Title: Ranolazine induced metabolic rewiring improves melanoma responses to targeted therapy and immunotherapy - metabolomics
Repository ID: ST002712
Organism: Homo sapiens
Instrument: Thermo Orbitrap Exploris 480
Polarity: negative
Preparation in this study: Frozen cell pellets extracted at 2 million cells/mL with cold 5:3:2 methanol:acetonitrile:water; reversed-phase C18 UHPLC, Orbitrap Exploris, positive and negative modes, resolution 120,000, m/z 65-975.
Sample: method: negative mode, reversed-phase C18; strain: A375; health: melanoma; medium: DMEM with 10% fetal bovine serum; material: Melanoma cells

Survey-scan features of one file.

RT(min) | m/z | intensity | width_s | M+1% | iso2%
1.73 | 99.020 | 1.4e5 | 12 | - | -
1.73 | 169.051 | 6.3e4 | 1 | - | -
1.73 | 211.061 | 5.3e4 | 4 | - | -
1.74 | 115.051 | 3.0e5 | 19 | - | -
1.74 | 86.025 | 2.3e5 | 14 | - | -
1.74 | 213.077 | 2.1e5 | 1 | - | -
1.74 | 201.026 | 1.8e5 | 19 | - | -
1.74 | 391.571 | 1.5e5 | 1 | - | -
1.74 | 109.041 | 1.5e5 | 12 | - | -
1.74 | 784.150 | 1.2e5 | 1 | - | -
1.74 | 127.076 | 9.3e4 | 2 | - | -
1.74 | 171.066 | 8.3e4 | 2 | - | -
1.74 | 326.111 | 3.3e5 | 2 | 13 | -
1.74 | 245.103 | 3.3e5 | 1 | 14 | -
1.74 | 312.095 | 2.9e5 | 2 | 14 | -
1.74 | 266.090 | 1.6e5 | 2 | - | -
1.74 | 302.066 | 1.5e5 | 2 | 11 | 28
1.74 | 134.047 | 1.4e5 | 2 | - | -
1.74 | 95.025 | 1.3e5 | 11 | - | -
1.74 | 329.085 | 7.9e4 | 2 | - | -
1.74 | 259.082 | 6.9e4 | 2 | - | -
1.74 | 167.035 | 6.9e4 | 1 | - | -
1.75 | 215.093 | 5.7e5 | 2 | 11 | -
1.75 | 187.098 | 3.0e5 | 1 | 10 | -
1.75 | 123.045 | 6.1e4 | 2 | - | -
1.75 | 227.093 | 1.7e5 | 4 | 14 | -
1.75 | 114.020 | 1.1e5 | 28 | - | -
1.75 | 243.087 | 9.6e4 | 3 | 15 | -
1.75 | 265.094 | 7.4e4 | 1 | - | -
1.76 | 455.097 | 1.6e5 | 1 | - | -
1.76 | 187.010 | 9.2e4 | 10 | - | -
1.76 | 241.072 | 9.2e4 | 1 | - | -
1.76 | 281.108 | 7.5e4 | 2 | - | -
1.76 | 164.072 | 7.0e4 | 2 | - | -
1.76 | 229.108 | 5.1e5 | 2 | 11 | -
1.76 | 145.087 | 1.1e5 | 2 | - | -
1.76 | 186.114 | 9.6e4 | 2 | - | -
1.76 | 263.097 | 6.5e4 | 2 | - | -
1.77 | 273.098 | 3.4e5 | 2 | 11 | -
1.77 | 247.119 | 2.1e5 | 1 | 12 | -
1.77 | 239.093 | 1.5e5 | 2 | - | -
1.77 | 165.019 | 7.0e4 | 1 | - | -
1.77 | 137.024 | 6.2e4 | 1 | - | -
1.77 | 189.113 | 6.2e4 | 2 | - | -
1.77 | 257.103 | 6.5e5 | 2 | 12 | -
1.77 | 199.098 | 3.7e5 | 2 | 12 | -
1.77 | 259.119 | 3.6e5 | 2 | 12 | -
1.77 | 271.070 | 1.9e5 | 1 | - | -
1.77 | 299.114 | 1.5e5 | 2 | - | -
1.77 | 197.082 | 1.4e5 | 2 | - | -
1.77 | 179.035 | 6.2e4 | 2 | - | -
1.77 | 297.098 | 5.0e4 | 2 | - | -
1.78 | 155.108 | 8.3e4 | 4 | - | -
1.78 | 227.398 | 8.1e4 | 4 | - | -
1.78 | 311.114 | 5.5e4 | 2 | - | -
1.78 | 281.103 | 5.3e4 | 4 | - | -
1.78 | 201.113 | 5.0e5 | 1 | 9 | -
1.78 | 243.171 | 1.4e5 | 2 | - | -
1.78 | 283.083 | 8.2e4 | 1 | - | -
1.79 | 106.041 | 3.0e5 | 4 | - | -
1.79 | 311.067 | 1.1e5 | 1 | - | -
1.79 | 325.129 | 1.0e5 | 3 | - | -
1.79 | 193.051 | 9.2e4 | 1 | - | -
1.79 | 253.108 | 8.7e4 | 4 | - | -
1.79 | 91.030 | 7.0e4 | 4 | - | -
1.79 | 233.103 | 6.9e4 | 6 | - | -
1.79 | 100.934 | 5.3e4 | 3 | - | -
1.79 | 357.119 | 5.0e4 | 2 | - | -
1.79 | 182.010 | 3.4e5 | 2 | - | -
1.79 | 171.048 | 2.9e5 | 2 | - | -
1.79 | 360.239 | 1.7e5 | 1 | - | -
1.79 | 207.012 | 1.5e5 | 1 | - | -
1.79 | 503.214 | 1.2e5 | 1 | - | -
1.79 | 369.156 | 9.3e4 | 3 | - | -
1.79 | 355.140 | 9.2e4 | 2 | - | -
1.79 | 341.124 | 8.7e4 | 3 | - | -
1.79 | 385.151 | 7.8e4 | 6 | - | -
1.79 | 339.145 | 7.3e4 | 2 | - | -
1.79 | 443.193 | 6.8e4 | 2 | - | -
1.79 | 353.161 | 6.7e4 | 2 | - | -
1.79 | 371.135 | 6.2e4 | 2 | - | -
1.79 | 327.109 | 6.2e4 | 8 | - | -
1.79 | 367.140 | 5.9e4 | 2 | - | -
1.79 | 200.129 | 5.7e4 | 1 | - | -
1.79 | 110.036 | 5.0e4 | 7 | - | -
1.79 | 168.989 | 5.3e5 | 1 | - | -
1.79 | 353.049 | 3.3e5 | 1 | - | -
1.79 | 217.108 | 3.3e5 | 3 | - | -
1.79 | 212.979 | 2.6e5 | 1 | - | -
1.79 | 231.124 | 2.2e5 | 2 | - | -
1.79 | 277.156 | 1.8e5 | 1 | - | -
1.79 | 183.005 | 1.2e5 | 1 | - | -
1.79 | 99.009 | 9.7e4 | 15 | - | -
1.79 | 383.171 | 8.9e4 | 3 | - | -
1.79 | 399.166 | 8.0e4 | 3 | - | -
1.79 | 413.182 | 7.5e4 | 2 | - | -
1.79 | 153.092 | 6.7e4 | 4 | - | -
1.79 | 459.187 | 6.1e4 | 2 | - | -
1.79 | 473.239 | 5.7e4 | 2 | - | -
1.79 | 517.229 | 5.7e4 | 1 | - | -
1.79 | 333.092 | 5.7e4 | 1 | - | -
1.79 | 397.150 | 5.4e4 | 2 | - | -
1.79 | 475.219 | 5.3e4 | 2 | - | -
1.80 | 183.103 | 2.1e5 | 4 | - | -
1.80 | 159.103 | 1.7e5 | 3 | - | -
1.80 | 273.171 | 1.3e5 | 2 | - | -
1.80 | 223.098 | 7.2e4 | 2 | - | -
1.80 | 253.966 | 7.2e4 | 1 | - | -
1.80 | 375.131 | 7.1e4 | 1 | - | -
1.80 | 397.187 | 6.3e4 | 1 | - | -
1.80 | 473.203 | 5.9e4 | 2 | - | -
1.80 | 501.234 | 5.0e4 | 3 | - | -
1.80 | 213.015 | 4.9e4 | 1 | - | -
1.80 | 251.969 | 5.2e5 | 1 | 18 | -
1.80 | 287.150 | 4.7e5 | 2 | 16 | -
1.80 | 252.967 | 3.6e5 | 1 | - | -
1.80 | 213.113 | 3.3e5 | 3 | - | -
1.80 | 275.150 | 3.1e5 | 2 | 17 | -
1.80 | 271.155 | 2.6e5 | 2 | - | -
1.80 | 313.166 | 1.9e5 | 3 | - | -
1.80 | 231.087 | 1.9e5 | 4 | - | -
1.80 | 341.161 | 1.7e5 | 3 | - | -
1.80 | 359.135 | 1.6e5 | 5 | - | -
1.80 | 347.135 | 1.5e5 | 4 | - | -
1.80 | 228.913 | 1.4e5 | 1 | - | -
1.80 | 263.114 | 1.3e5 | 3 | - | -
1.80 | 385.187 | 1.3e5 | 3 | - | -
1.80 | 277.129 | 1.1e5 | 4 | - | -
1.80 | 241.996 | 1.0e5 | 1 | - | -
1.80 | 799.453 | 8.5e4 | 1 | 109 | -
1.80 | 165.056 | 8.3e4 | 2 | - | -
1.80 | 316.148 | 8.1e4 | 2 | - | -
1.80 | 359.208 | 7.9e4 | 4 | - | -
1.80 | 457.208 | 7.6e4 | 2 | - | -
1.80 | 411.166 | 7.1e4 | 2 | - | -
1.80 | 487.219 | 6.5e4 | 4 | - | -
1.80 | 205.072 | 6.5e4 | 3 | - | -
1.80 | 231.160 | 6.4e4 | 2 | - | -
1.80 | 143.035 | 6.3e4 | 10 | - | -
1.80 | 415.161 | 5.9e4 | 4 | - | -
1.80 | 469.208 | 5.5e4 | 2 | - | -
1.81 | 243.124 | 6.8e5 | 2 | 13 | -
1.81 | 173.118 | 5.0e5 | 3 | 13 | -
1.81 | 115.040 | 3.6e5 | 37 | - | -
1.81 | 255.124 | 3.4e5 | 3 | - | -
1.81 | 332.099 | 2.7e5 | 2 | 19 | -
1.81 | 243.160 | 2.5e5 | 2 | - | -
1.81 | 240.914 | 2.4e5 | 2 | - | -
1.81 | 244.986 | 1.6e5 | 2 | - | -
1.81 | 159.066 | 1.6e5 | 4 | - | -
1.81 | 236.096 | 1.3e5 | 1 | - | -
1.81 | 224.057 | 1.2e5 | 1 | - | -
1.81 | 197.020 | 1.1e5 | 1 | - | -
1.81 | 443.229 | 9.1e4 | 3 | - | -
1.81 | 285.098 | 8.6e4 | 9 | - | -
1.81 | 429.213 | 8.0e4 | 3 | - | -
1.81 | 461.167 | 7.6e4 | 1 | - | -
1.81 | 413.218 | 7.0e4 | 2 | - | -
1.81 | 369.192 | 7.0e4 | 4 | - | -
1.81 | 427.197 | 6.7e4 | 2 | - | -
1.81 | 483.224 | 6.6e4 | 1 | - | -
1.81 | 401.088 | 6.5e4 | 1 | - | -
1.81 | 217.072 | 5.9e4 | 5 | - | -
1.81 | 471.224 | 5.8e4 | 3 | - | -
1.81 | 179.071 | 5.7e4 | 3 | - | -
1.81 | 241.072 | 2.8e5 | 1 | 43 | -
1.81 | 163.061 | 2.8e5 | 2 | - | -
1.81 | 214.145 | 2.6e5 | 1 | - | -
1.81 | 417.213 | 2.2e5 | 2 | - | -
1.81 | 333.119 | 1.7e5 | 3 | - | -
1.81 | 242.911 | 1.6e5 | 2 | - | -
1.81 | 285.171 | 1.5e5 | 3 | - | -
1.81 | 193.090 | 1.2e5 | 3 | - | -
1.81 | 441.213 | 9.3e4 | 2 | - | -
1.81 | 234.064 | 9.1e4 | 2 | - | -
1.81 | 531.245 | 8.9e4 | 2 | - | -
1.81 | 180.989 | 8.4e4 | 1 | - | -
1.81 | 287.187 | 8.2e4 | 1 | - | -
1.81 | 391.161 | 8.1e4 | 9 | - | -
1.81 | 405.177 | 7.7e4 | 12 | - | -
1.81 | 173.082 | 7.0e4 | 15 | - | -
1.81 | 203.093 | 6.8e4 | 6 | - | -
1.81 | 499.255 | 6.7e4 | 1 | - | -
1.81 | 183.139 | 6.5e4 | 4 | - | -
1.81 | 439.197 | 5.5e4 | 1 | - | -
1.81 | 415.234 | 5.3e4 | 1 | - | -
1.81 | 321.156 | 5.3e4 | 4 | - | -
1.81 | 129.019 | 5.2e4 | 20 | - | -
1.82 | 89.024 | 6.6e5 | 9 | - | -
1.82 | 287.114 | 5.2e5 | 3 | 12 | -
1.82 | 227.129 | 3.8e5 | 4 | - | -
1.82 | 249.078 | 2.5e5 | 2 | - | -
1.82 | 239.129 | 2.3e5 | 6 | - | -
1.82 | 283.155 | 1.6e5 | 6 | - | -
1.82 | 103.040 | 1.4e5 | 5 | - | -
1.82 | 323.091 | 1.3e5 | 2 | - | -
1.82 | 497.225 | 1.0e5 | 1 | - | -
1.82 | 168.103 | 1.0e5 | 2 | - | -
1.82 | 350.109 | 1.0e5 | 2 | - | -
1.82 | 371.208 | 8.6e4 | 3 | - | -
1.82 | 408.151 | 6.9e4 | 2 | - | -
1.82 | 97.030 | 6.1e4 | 6 | - | -
1.82 | 111.009 | 5.6e4 | 17 | - | -
1.82 | 345.156 | 7.0e5 | 4 | 16 | -
1.82 | 301.166 | 4.7e5 | 2 | 23 | -
1.82 | 497.168 | 3.1e5 | 2 | 26 | -
1.82 | 87.045 | 1.4e5 | 34 | - | -
1.82 | 289.166 | 1.4e5 | 4 | - | -
1.82 | 71.014 | 1.3e5 | 61 | - | -
1.82 | 237.077 | 1.0e5 | 4 | - | -
1.82 | 247.082 | 9.3e4 | 4 | - | -
1.82 | 519.149 | 9.2e4 | 1 | - | -
1.82 | 230.986 | 8.5e4 | 1 | - | -
1.82 | 301.202 | 7.1e4 | 3 | - | -
1.82 | 335.135 | 5.5e4 | 2 | - | -
1.82 | 349.150 | 5.5e4 | 7 | - | -
1.83 | 201.077 | 6.7e5 | 4 | - | -
1.83 | 255.088 | 3.6e5 | 2 | 24 | -
1.83 | 245.140 | 3.5e5 | 2 | - | -
1.83 | 101.061 | 1.9e5 | 15 | - | -
1.83 | 181.087 | 1.5e5 | 5 | - | -
1.83 | 411.188 | 1.2e5 | 2 | - | -
1.83 | 235.101 | 1.1e5 | 4 | - | -
1.83 | 285.126 | 8.9e4 | 2 | - | -
1.83 | 312.973 | 8.2e4 | 1 | - | -
1.83 | 227.041 | 6.8e4 | 2 | - | -
1.83 | 297.171 | 6.3e4 | 6 | - | -
1.83 | 245.176 | 5.7e4 | 2 | - | -
1.83 | 323.109 | 5.7e4 | 3 | - | -
1.83 | 149.061 | 3.1e5 | 2 | - | -
1.83 | 487.650 | 1.8e5 | 2 | 57 | -
1.83 | 247.119 | 1.5e5 | 4 | - | -
1.83 | 348.130 | 9.2e4 | 2 | - | -
1.83 | 177.095 | 9.0e4 | 4 | - | -
1.83 | 281.144 | 8.7e4 | 2 | - | -
1.83 | 163.077 | 7.1e4 | 6 | - | -
1.83 | 122.025 | 6.4e4 | 13 | - | -
1.83 | 229.145 | 6.5e5 | 4 | 17 | -
1.83 | 500.658 | 4.5e5 | 2 | 35 | -
1.83 | 375.166 | 3.3e5 | 7 | 20 | -
1.83 | 129.056 | 3.2e5 | 23 | - | -
1.83 | 524.658 | 2.3e5 | 2 | 40 | -
1.83 | 93.001 | 2.2e5 | 5 | - | -
1.83 | 363.060 | 1.3e5 | 4 | - | -
1.83 | 158.127 | 1.3e5 | 21 | - | -
1.83 | 261.098 | 1.2e5 | 4 | - | -
1.83 | 141.056 | 7.0e4 | 8 | - | -
1.83 | 390.185 | 6.7e4 | 5 | - | -
1.83 | 262.096 | 6.2e4 | 2 | - | -
1.84 | 228.161 | 6.2e5 | 2 | 12 | -
1.84 | 115.077 | 5.2e5 | 3 | - | -
1.84 | 525.665 | 4.9e5 | 2 | 45 | -
1.84 | 300.044 | 3.0e5 | 4 | - | -
1.84 | 513.666 | 2.9e5 | 2 | 43 | -
1.84 | 302.073 | 2.6e5 | 7 | - | -
1.84 | 285.134 | 2.4e5 | 10 | - | -
1.84 | 343.176 | 2.3e5 | 5 | - | -
1.84 | 73.030 | 2.0e5 | 63 | - | -
1.84 | 279.127 | 1.6e5 | 3 | - | -
1.84 | 365.137 | 1.5e5 | 3 | - | -
1.84 | 197.118 | 1.2e5 | 7 | - | -
1.84 | 537.666 | 1.2e5 | 2 | 54 | -
1.84 | 161.064 | 1.2e5 | 4 | - | -
1.84 | 222.067 | 9.6e4 | 5 | - | -
1.84 | 406.172 | 8.5e4 | 2 | - | -
1.84 | 183.066 | 8.1e4 | 8 | - | -
1.84 | 228.132 | 7.9e4 | 3 | - | -
1.84 | 311.114 | 7.4e4 | 4 | - | -
1.84 | 413.193 | 6.5e4 | 2 | - | -
1.84 | 461.239 | 6.3e4 | 4 | - | -
1.84 | 393.177 | 5.0e4 | 2 | - | -
1.84 | 303.145 | 3.1e5 | 4 | 24 | -
1.84 | 538.673 | 2.5e5 | 2 | 54 | -
1.84 | 377.022 | 2.2e5 | 3 | 21 | -
1.84 | 301.041 | 2.0e5 | 4 | - | -
1.84 | 225.113 | 1.7e5 | 8 | - | -
1.84 | 392.156 | 1.6e5 | 2 | - | -
1.84 | 381.048 | 1.5e5 | 4 | - | -
1.84 | 344.979 | 1.3e5 | 7 | - | -
1.84 | 377.076 | 1.2e5 | 3 | - | -
1.84 | 321.111 | 1.1e5 | 2 | - | -
1.84 | 242.074 | 9.8e4 | 4 | - | -
1.84 | 223.101 | 8.7e4 | 5 | - | -
1.84 | 209.112 | 7.0e4 | 4 | - | -
1.84 | 209.082 | 6.7e4 | 9 | - | -
1.84 | 379.153 | 6.5e4 | 3 | - | -
1.84 | 360.175 | 5.9e4 | 6 | - | -
1.85 | 277.051 | 4.4e5 | 7 | - | -
1.85 | 87.009 | 4.3e5 | 6 | - | -
1.85 | 185.082 | 4.3e5 | 4 | 16 | -
1.85 | 157.069 | 2.4e5 | 4 | - | -
1.85 | 307.065 | 2.1e5 | 5 | - | -
1.85 | 305.124 | 2.0e5 | 3 | - | -
1.85 | 367.032 | 1.4e5 | 4 | - | -
1.85 | 249.153 | 1.3e5 | 2 | - | -
1.85 | 281.088 | 1.1e5 | 5 | - | -
1.85 | 512.657 | 9.4e4 | 2 | - | -
1.85 | 334.115 | 7.9e4 | 2 | - | -
1.85 | 449.035 | 7.6e4 | 2 | - | -
1.85 | 223.098 | 5.7e4 | 4 | - | -
1.85 | 288.083 | 5.4e4 | 1 | - | -
1.85 | 257.103 | 6.9e5 | 4 | 15 | -
1.85 | 241.108 | 6.3e5 | 3 | 14 | -
1.85 | 301.096 | 5.8e5 | 5 | - | -
1.85 | 315.181 | 5.8e5 | 2 | 19 | -
1.85 | 175.080 | 5.3e5 | 4 | - | -
1.85 | 431.229 | 3.9e5 | 2 | 30 | -
1.85 | 319.140 | 3.5e5 | 4 | 16 | -
1.85 | 362.970 | 2.5e5 | 2 | - | -
1.85 | 331.176 | 2.2e5 | 8 | - | -
1.85 | 377.182 | 2.1e5 | 3 | - | -
1.85 | 303.109 | 2.0e5 | 4 | - | -
1.85 | 318.980 | 2.0e5 | 2 | - | -
1.85 | 307.096 | 1.5e5 | 3 | - | -
1.85 | 300.048 | 1.4e5 | 3 | - | -
1.85 | 363.166 | 1.4e5 | 5 | - | -
1.85 | 391.197 | 1.4e5 | 4 | - | -
1.85 | 319.176 | 1.4e5 | 5 | - | -
1.85 | 113.024 | 1.3e5 | 18 | - | -
1.85 | 381.102 | 1.1e5 | 5 | - | -
1.85 | 281.139 | 1.1e5 | 2 | - | -
1.85 | 450.198 | 9.1e4 | 2 | - | -
1.85 | 389.145 | 8.2e4 | 6 | - | -
1.85 | 339.003 | 7.6e4 | 6 | - | -
1.85 | 169.051 | 7.0e4 | 6 | - | -
1.85 | 302.969 | 6.6e4 | 8 | - | -
1.85 | 447.187 | 5.8e4 | 4 | - | -
1.85 | 353.137 | 5.0e4 | 3 | - | -
1.86 | 121.030 | 6.5e5 | 3 | - | -
1.86 | 387.203 | 4.1e5 | 3 | 17 | -
1.86 | 275.114 | 1.6e5 | 8 | - | -
1.86 | 291.145 | 1.5e5 | 2 | - | -
1.86 | 255.160 | 1.4e5 | 4 | - | -
1.86 | 211.098 | 1.4e5 | 12 | - | -
1.86 | 389.218 | 1.3e5 | 4 | - | -
1.86 | 276.054 | 1.1e5 | 6 | - | -
1.86 | 293.080 | 6.5e4 | 3 | - | -
1.86 | 423.179 | 5.7e4 | 3 | - | -
1.86 | 259.155 | 3.9e5 | 3 | 19 | -
1.86 | 333.156 | 3.5e5 | 5 | - | -
1.86 | 305.161 | 3.1e5 | 5 | 20 | -
1.86 | 447.134 | 2.5e5 | 1 | - | -
1.86 | 267.073 | 2.4e5 | 5 | - | -
1.86 | 276.992 | 1.6e5 | 6 | - | -
1.86 | 194.989 | 1.2e5 | 7 | - | -
1.86 | 276.058 | 7.8e4 | 6 | - | -
1.86 | 131.071 | 6.4e4 | 3 | - | -
1.86 | 273.171 | 5.9e4 | 3 | - | -
1.87 | 345.050 | 3.0e5 | 8 | - | -
1.87 | 223.020 | 2.8e5 | 7 | - | -
1.87 | 343.140 | 2.7e5 | 6 | 26 | -
1.87 | 146.025 | 1.7e5 | 5 | - | -
1.87 | 209.004 | 1.7e5 | 7 | - | -
1.87 | 195.103 | 1.5e5 | 4 | - | -
1.87 | 262.976 | 1.5e5 | 6 | - | -
1.87 | 156.991 | 1.1e5 | 11 | - | -
1.87 | 358.995 | 1.1e5 | 5 | - | -
1.87 | 445.244 | 8.6e4 | 7 | - | -
1.87 | 403.084 | 8.0e4 | 4 | - | -
1.87 | 373.011 | 7.6e4 | 6 | - | -
1.87 | 139.077 | 7.5e4 | 7 | - | -
1.87 | 153.056 | 6.4e4 | 7 | - | -
1.87 | 421.208 | 5.8e4 | 4 | - | -
1.87 | 317.161 | 6.5e5 | 4 | 17 | -
1.87 | 106.041 | 3.3e5 | 2 | - | -
1.87 | 155.071 | 2.2e5 | 8 | - | -
1.87 | 197.082 | 1.3e5 | 4 | - | -
1.87 | 327.164 | 1.1e5 | 3 | - | -
1.87 | 305.023 | 1.1e5 | 6 | - | -
1.87 | 248.961 | 1.1e5 | 6 | - | -
1.87 | 403.161 | 1.0e5 | 8 | - | -
1.87 | 389.068 | 8.2e4 | 6 | - | -
1.87 | 122.033 | 7.3e4 | 4 | - | -
1.87 | 480.954 | 5.3e4 | 2 | - | -
1.87 | 370.956 | 5.1e4 | 2 | - | -
1.87 | 375.130 | 5.0e4 | 2 | - | -
1.88 | 89.024 | 6.0e5 | 14 | - | -
1.88 | 412.967 | 5.0e5 | 2 | - | -
1.88 | 368.977 | 2.8e5 | 1 | - | -
1.88 | 102.957 | 1.6e5 | 8 | - | -
1.88 | 291.008 | 1.5e5 | 6 | - | -
1.88 | 444.142 | 1.4e5 | 5 | - | -
1.88 | 515.681 | 1.2e5 | 2 | - | -
1.88 | 471.071 | 7.3e4 | 4 | - | -
1.88 | 143.021 | 6.0e4 | 6 | - | -
1.88 | 243.160 | 4.1e5 | 2 | 16 | -
1.88 | 321.081 | 3.5e5 | 5 | - | -
1.88 | 239.070 | 1.6e5 | 5 | - | -
1.88 | 239.068 | 1.6e5 | 2 | - | -
1.88 | 135.045 | 1.3e5 | 6 | - | -
1.88 | 445.138 | 9.3e4 | 5 | - | -
1.88 | 117.056 | 8.3e4 | 21 | - | -
1.88 | 213.186 | 8.3e4 | 14 | - | -
1.88 | 379.197 | 7.1e4 | 6 | - | -
1.88 | 84.991 | 7.1e4 | 6 | - | -
1.88 | 137.061 | 6.8e4 | 4 | - | -
1.88 | 339.164 | 6.8e4 | 3 | - | -
1.88 | 97.066 | 5.8e4 | 10 | - | -
1.88 | 142.975 | 5.6e4 | 5 | - | -
1.88 | 407.192 | 5.6e4 | 2 | - | -
